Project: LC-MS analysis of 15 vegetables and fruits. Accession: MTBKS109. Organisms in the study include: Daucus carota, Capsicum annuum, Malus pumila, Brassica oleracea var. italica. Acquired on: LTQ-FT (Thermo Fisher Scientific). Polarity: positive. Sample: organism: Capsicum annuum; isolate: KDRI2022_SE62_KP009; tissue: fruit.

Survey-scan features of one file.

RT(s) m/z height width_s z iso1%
2473 342.238 9.8e4 24 - -
2473 518.200 3.9e4 29 - -
2473 622.314 3.8e4 19 - -
2473 344.152 3.3e4 19 - -
2473 721.362 1.5e4 25 - -
2478 520.332 6.9e4 20 - -
2478 467.202 3.0e4 36 - -
2478 967.411 1.8e4 51 - -
2478 959.671 1.6e4 62 - -
2489 448.163 1.4e5 57 1 19
2489 667.268 1.1e5 20 - -
2489 530.135 8.1e4 24 - -
2489 360.213 5.7e4 20 - -
2489 326.181 4.2e4 20 - -
2489 283.154 2.4e4 29 - -
2494 318.181 7.4e4 16 - -
2494 344.254 1.7e4 13 - -
2498 616.228 1.3e5 16 1 26
2498 211.169 8.8e4 21 - -
2498 277.158 7.3e4 16 - -
2498 702.221 4.2e4 21 - -
2498 959.686 1.6e4 38 - -
2498 626.330 1.2e4 22 - -
2502 408.259 1.6e5 21 1 20
2502 391.232 1.5e5 21 1 20
2502 487.623 1.2e5 11 - -
2502 436.290 7.5e4 16 - -
2502 429.188 4.2e4 16 - -
2502 667.382 4.0e4 28 - -
2502 413.214 3.8e4 16 - -
2502 433.244 2.3e4 21 - -
2505 284.185 3.8e4 23 - -
2505 1126.475 2.9e4 23 - -
2505 604.355 1.6e4 36 - -
2505 1124.106 1.2e4 46 - -
2509 488.296 1.4e5 14 - -
2509 393.213 2.7e4 28 - -
2515 336.147 1.2e5 60 - -
2515 265.143 5.0e4 21 - -
2515 245.186 4.6e4 21 - -
